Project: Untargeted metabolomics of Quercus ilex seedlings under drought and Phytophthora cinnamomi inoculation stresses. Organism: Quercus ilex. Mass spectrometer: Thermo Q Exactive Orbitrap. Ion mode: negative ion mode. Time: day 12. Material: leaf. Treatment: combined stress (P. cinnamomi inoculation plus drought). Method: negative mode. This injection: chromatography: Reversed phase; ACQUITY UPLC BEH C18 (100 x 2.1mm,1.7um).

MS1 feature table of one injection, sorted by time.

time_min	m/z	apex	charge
5.49	645.2396	3.5e6	1
5.49	535.1066	3.1e6	1
5.49	203.1288	2.0e6	-
5.49	649.1900	1.9e6	1
5.49	619.2006	1.7e6	-
5.49	423.1781	1.1e6	-
5.49	417.0437	7.6e5	-
5.49	455.1768	6.6e5	-
5.49	393.1190	5.8e5	-
5.49	387.2018	5.7e5	-
5.49	289.1656	5.0e5	-
5.49	113.5564	5.0e5	-
5.49	465.2334	4.6e5	-
5.49	519.1528	4.3e5	-
5.50	507.1688	2.6e6	-
5.50	651.0757	1.2e6	1
5.50	483.1873	1.1e6	-
5.50	491.1541	1.0e6	-
5.50	579.2275	8.7e5	-
5.50	683.0864	8.5e5	-
5.50	505.1571	7.8e5	-
5.50	587.1403	7.7e5	-
5.50	833.3086	7.4e5	-
5.50	484.1658	6.5e5	-
5.50	521.2024	6.3e5	-
5.50	447.1870	5.8e5	-
5.50	423.1507	5.2e5	-
5.50	527.1588	4.6e5	-
5.51	663.2058	3.6e6	1
5.51	679.2215	3.5e6	1
5.51	613.0831	3.1e6	1
5.51	637.0807	3.1e6	1
5.51	713.0756	2.8e6	1
5.51	553.1751	2.1e6	1
5.51	499.2021	1.2e6	-
5.51	601.2056	9.4e5	-
5.51	625.1401	6.4e5	-
5.51	479.1547	5.5e5	-
5.51	201.1131	5.4e5	-
5.53	451.1035	3.7e6	1
5.53	399.1293	3.3e6	1
5.53	345.1340	1.4e6	-
5.53	315.1236	1.0e6	-
5.53	561.1960	1.0e6	1
5.53	459.1495	8.5e5	-
5.53	397.1713	6.1e5	-
5.53	467.1346	5.3e5	-
5.54	443.1534	3.2e6	1
5.54	603.2293	1.2e6	1
5.54	463.2172	9.5e5	-
5.54	200.1291	9.3e5	-
5.54	398.0878	7.9e5	1
5.54	489.1247	6.3e5	-
5.54	609.1460	6.1e5	-
5.55	195.0661	4.1e6	-
5.55	463.1827	2.5e6	1
5.55	451.1244	1.9e6	1
5.55	593.2069	1.1e6	-
5.55	166.9936	7.6e5	-
5.55	565.1173	5.8e5	-
5.55	154.9735	4.5e5	-
5.57	477.0673	4.3e6	1
5.57	511.2398	3.6e6	1
5.57	273.0768	2.8e6	1
5.57	449.0724	2.7e6	1
5.57	137.0242	2.3e6	-
5.57	387.0696	2.3e6	-
5.57	567.2081	2.1e6	1
5.57	495.1875	2.0e6	1
5.57	317.1238	1.9e6	-
5.57	481.1350	1.6e6	1
5.57	359.1245	1.3e6	-
5.57	319.0820	8.6e5	-
5.57	523.2030	8.0e5	1
5.57	449.2027	6.1e5	-
5.57	112.4195	4.9e5	-
5.57	241.1080	4.4e5	-
5.58	660.2085	2.0e6	1
5.58	487.1456	1.3e6	1
5.58	491.1667	1.2e6	-
5.58	199.0975	1.2e6	-
5.58	509.1658	1.1e6	-
5.58	450.1404	8.5e5	-
5.58	249.0225	8.0e5	-
5.58	723.1714	8.0e5	1
5.58	177.0556	4.6e5	-
5.60	359.1346	2.8e6	1
5.60	431.0253	2.8e6	1
5.60	627.2292	2.1e6	-
5.60	115.9205	1.6e6	-
5.60	463.0517	1.3e6	-
5.60	532.9661	1.1e6	-
5.60	781.2714	1.0e6	1
5.60	379.1971	9.7e5	-
5.60	833.3080	9.3e5	1
5.60	134.8945	8.9e5	-
5.60	265.0751	8.7e5	-
5.60	132.9233	7.2e5	-
5.60	299.9896	6.3e5	-
5.60	194.9057	5.6e5	-
5.60	467.0462	4.9e5	-
5.60	481.0987	4.7e5	-
5.61	501.0288	2.6e6	1
5.61	247.0644	2.5e6	-
5.61	449.0361	1.8e6	1
5.61	843.2868	1.4e6	1
5.61	403.1606	1.2e6	-
5.61	261.1342	1.2e6	-
5.61	481.0624	9.9e5	-
5.61	495.0780	8.8e5	-
5.61	541.2083	7.4e5	-
5.61	889.0716	6.5e5	1
5.61	552.9999	5.6e5	-
5.61	477.0312	5.5e5	-
5.62	435.2234	2.9e6	1
5.62	173.0818	1.8e6	-
5.62	583.2802	1.2e6	1
5.62	509.2024	9.9e5	1
5.62	537.1978	8.1e5	-
5.62	595.2031	7.3e5	1
5.62	455.1768	4.9e5	-
5.62	577.9630	4.5e5	-
5.62	193.0505	4.3e5	-
5.64	617.1332	3.6e6	1
5.64	541.1349	2.9e6	1
5.64	487.3057	1.8e6	1
5.64	175.0974	1.5e6	-
5.64	565.3216	1.2e6	1
5.64	279.1236	1.0e6	-
5.64	671.2552	1.0e6	-
5.64	371.1344	7.9e5	-
5.64	514.3242	7.5e5	-
5.64	505.1925	6.8e5	-
5.64	597.2187	5.9e5	-
5.64	385.1503	5.9e5	-
5.64	581.1884	4.3e5	-
5.65	463.0867	2.7e6	1
5.65	459.1484	2.0e6	1
5.65	477.1977	1.4e6	-
5.65	417.1766	8.0e5	-
5.65	367.1525	7.7e5	-
5.65	487.1807	6.5e5	-
5.65	289.1656	5.4e5	-
5.65	349.0926	5.2e5	-
5.66	565.2287	3.6e6	1
5.66	611.2342	2.8e6	-
5.66	559.2184	1.2e6	1
5.66	645.1095	7.8e5	-
5.66	363.1659	5.2e5	-
5.66	549.1224	4.8e5	-
5.66	577.1897	4.7e5	-
5.68	78.9590	2.3e6	-
5.68	505.2079	1.9e6	-
5.68	485.1883	1.5e6	-
5.68	539.1745	1.2e6	-
5.68	435.1295	1.2e6	-
5.68	605.2065	1.1e6	1
5.68	589.1908	9.1e5	1
5.68	541.2076	7.9e5	1
5.68	459.1298	7.1e5	-
5.68	211.0248	5.4e5	-
5.69	377.1609	3.6e6	1
5.69	491.1536	3.5e6	1
5.69	179.1077	2.1e6	-
5.69	429.1531	2.1e6	1
5.69	471.1871	2.0e6	-
5.69	368.0561	2.0e6	-
5.69	551.2341	1.2e6	1
5.69	307.1397	1.0e6	-
5.69	347.1497	6.0e5	-
5.69	223.1338	4.7e5	-
5.69	456.1722	4.6e5	-
5.69	567.1718	4.4e5	-
5.70	521.1661	4.3e6	1
5.70	539.2344	3.3e6	1
5.70	259.1105	2.3e6	-
5.70	523.1824	2.2e6	1
5.70	511.2396	1.8e6	-
5.70	471.1661	1.7e6	1
5.70	337.1268	1.2e6	1
5.70	113.0243	1.1e6	-
5.70	603.2061	1.1e6	-
5.70	261.1075	8.4e5	-
5.70	633.1954	7.4e5	1
5.70	637.1754	7.2e5	-
5.70	649.2118	7.2e5	-
5.70	621.1587	6.8e5	1
5.70	879.2144	5.7e5	1
5.70	465.1401	5.6e5	-
5.70	333.0726	4.3e5	-
5.72	479.2134	2.8e6	1
5.72	555.2069	1.2e6	-
5.72	136.9913	9.0e5	-
5.72	461.2394	6.8e5	-
5.72	575.2146	5.0e5	-
5.72	597.1820	4.9e5	-
5.72	527.1585	4.5e5	-
5.73	567.2082	4.0e6	1
5.73	451.1034	4.0e6	1
5.73	435.2235	3.4e6	1
5.73	489.1610	1.9e6	1
5.73	515.1759	1.1e6	-
5.73	565.0961	8.6e5	-
5.73	747.2712	6.3e5	-
5.73	547.2011	5.8e5	-
5.73	601.2295	5.3e5	-
5.73	649.1534	4.5e5	-
5.75	399.1294	1.5e6	-
5.75	503.2112	1.3e6	-
5.75	443.1541	1.2e6	-
5.75	521.2025	1.1e6	-
5.75	467.1170	8.1e5	-
5.75	154.9735	8.1e5	-
5.75	513.1220	7.6e5	-
5.75	665.1703	6.4e5	-
5.75	703.2270	4.9e5	-
5.76	619.2007	3.6e6	1
5.76	359.1346	3.3e6	1
5.76	555.2235	2.0e6	1
5.76	449.2028	1.6e6	-
5.76	603.1849	1.6e6	1
5.76	501.1614	1.3e6	-
5.76	563.1951	1.3e6	1
5.76	477.0672	1.2e6	-
5.76	575.1964	1.1e6	-
5.76	509.1636	1.0e6	-
5.76	166.9936	9.8e5	-
5.76	539.1536	8.1e5	-
5.76	447.0922	8.1e5	-
5.76	541.1843	7.6e5	-
5.76	665.2057	6.1e5	-
5.76	573.1971	6.1e5	-
5.76	171.0662	5.9e5	-
5.76	674.2562	5.0e5	1
5.76	547.1796	4.7e5	-
5.76	227.1288	4.7e5	-
5.76	561.0864	4.7e5	-
5.77	525.1974	4.0e6	1
5.77	431.0594	3.9e6	1
5.77	317.0664	2.6e6	1
5.77	361.0928	1.9e6	1
5.77	403.1607	1.3e6	-
5.77	639.1902	1.2e6	-
5.77	635.1591	9.9e5	1
5.77	433.1703	5.5e5	-
5.79	573.2339	2.1e6	1
5.79	112.9822	2.1e6	-
5.79	165.0919	1.9e6	-
5.79	593.2081	1.6e6	-
5.79	393.1555	1.5e6	-
5.79	495.0936	1.1e6	1
5.79	619.2392	7.7e5	1
5.79	497.1663	6.2e5	-
5.79	161.0607	5.4e5	-
5.79	201.1132	5.3e5	-
5.79	455.0597	4.9e5	-
5.79	470.1777	4.9e5	-
5.79	341.0664	4.5e5	-
5.80	515.0438	6.6e5	-
5.80	345.1187	6.0e5	-
5.80	315.0722	5.7e5	-
5.82	401.0487	2.5e6	-
5.82	499.2034	1.8e6	1
5.82	633.1794	1.0e6	-
5.82	713.0964	7.5e5	-
5.82	811.2811	6.1e5	-
5.83	651.2485	1.8e6	1
5.83	345.0977	1.6e6	1
5.83	629.1144	1.4e6	1
5.83	437.1664	1.4e6	-
5.83	477.1975	1.4e6	1
5.83	392.1643	1.1e6	1
5.83	681.2375	7.9e5	-
5.83	403.1972	7.4e5	-
5.83	911.1526	5.9e5	1
5.83	379.1971	5.5e5	-
5.83	241.1081	5.1e5	-
5.83	581.1872	4.9e5	-
5.83	537.1611	4.7e5	-
5.83	493.2291	4.5e5	-
5.84	577.0809	4.0e6	1
5.84	461.0725	3.8e6	1
5.84	561.0648	3.3e6	1
5.84	339.1421	1.6e6	-
5.84	261.1261	1.3e6	-
5.84	927.1834	1.2e6	-
5.84	370.0718	1.0e6	-
5.84	569.2229	1.0e6	-
5.84	581.0231	8.4e5	-
5.84	499.0652	7.2e5	-
5.84	595.0393	6.0e5	-
5.84	583.0472	5.6e5	-
5.84	645.2553	5.5e5	-
5.84	483.1868	5.4e5	-
5.84	599.0639	4.7e5	-
5.86	481.1140	2.7e6	1
5.86	623.2190	2.6e6	1
5.86	316.9935	2.6e6	1
5.86	459.1489	2.4e6	1
5.86	331.0093	2.2e6	1
5.86	603.0051	1.4e6	-
5.86	368.9861	1.0e6	-
5.86	349.0199	9.8e5	-
5.86	344.9885	9.2e5	-
5.86	363.0357	9.1e5	-
5.86	713.2661	6.2e5	1
5.86	347.0042	5.5e5	-
5.86	521.2236	5.4e5	-
5.86	343.1395	5.4e5	-
5.86	379.0304	4.8e5	-
5.86	134.8945	4.6e5	-
5.87	501.1614	3.3e6	1
5.87	503.0961	7.1e5	-
5.87	503.1778	5.4e5	-
5.87	491.1917	5.4e5	-
5.87	605.1853	5.1e5	-
5.88	549.1012	4.0e6	1
5.88	433.1138	1.8e6	1
5.88	491.1559	1.6e6	-
5.88	511.1639	1.4e6	1
5.88	503.1174	1.1e6	-
5.88	629.2203	1.0e6	-
5.88	547.1069	8.6e5	-
5.88	585.2183	8.5e5	-
5.88	317.0665	6.6e5	-
5.88	412.1037	6.6e5	-
5.88	551.2345	5.8e5	-
5.88	479.1194	5.6e5	-
5.88	637.1897	5.5e5	-
5.88	269.1505	4.9e5	-
5.88	567.2289	4.5e5	-
5.88	487.2548	4.5e5	-
5.90	589.2298	2.1e6	1
5.90	653.2059	1.8e6	1
5.90	523.2392	1.7e6	1
5.90	621.2373	1.7e6	-
5.90	315.0872	1.4e6	1
5.90	465.1975	1.0e6	-
5.90	617.2448	8.0e5	-
5.90	1013.3505	6.5e5	-
5.90	533.1064	5.7e5	-
5.90	607.2004	5.1e5	1
5.90	491.0830	4.4e5	-
5.91	671.2555	4.1e6	1
5.91	567.2084	1.8e6	-
5.91	255.0874	1.4e6	-
5.91	601.2290	1.3e6	1
5.91	597.2193	1.2e6	1
5.91	635.1960	9.2e5	-
5.91	651.2265	8.6e5	-
5.91	785.2486	6.7e5	-
5.91	355.1033	6.6e5	-
5.91	551.2131	5.5e5	-
5.91	521.2024	5.3e5	-
5.91	535.2028	5.3e5	-
5.91	665.2063	4.8e5	-
5.92	693.2008	2.6e6	1
5.92	136.9913	2.3e6	-
5.92	461.1066	2.2e6	1
5.92	461.2392	2.0e6	1
5.92	626.2171	1.9e6	1
5.92	489.1621	1.6e6	-
5.92	677.1847	1.2e6	-
5.92	417.1544	1.0e6	-
5.92	631.2401	1.0e6	-
5.92	499.1798	8.0e5	-
5.92	647.1963	7.0e5	-
5.92	347.1134	6.6e5	-
5.92	547.2011	6.2e5	-
5.92	331.1396	6.1e5	-
5.92	529.2266	5.9e5	-
5.92	397.1501	5.4e5	-
5.92	519.1870	4.7e5	-
5.94	569.2237	4.3e6	1
5.94	523.1640	4.0e6	1
5.94	507.1869	2.8e6	1
5.94	661.1958	2.2e6	-
5.94	637.2115	1.6e6	-
5.94	511.2403	9.8e5	-
5.94	447.1870	9.4e5	-
5.94	565.1435	8.4e5	-
5.94	515.1739	6.1e5	-
5.94	519.1692	5.4e5	-
5.94	639.2053	5.1e5	-
5.94	507.1485	4.7e5	-
5.94	359.1346	4.6e5	-
5.94	443.1323	4.5e5	-
5.94	679.2630	4.4e5	-
5.95	481.2074	3.2e6	1
5.95	527.2130	1.5e6	1
5.95	695.5072	1.3e6	-
5.95	489.1474	1.0e6	-
5.95	621.1815	9.4e5	1
5.95	113.5559	6.0e5	-
5.95	511.1245	5.5e5	-
5.95	91.4601	5.1e5	-
5.95	413.1443	4.9e5	-
5.95	847.2821	4.7e5	-
5.95	669.1947	4.7e5	-
5.97	555.2079	4.3e6	1
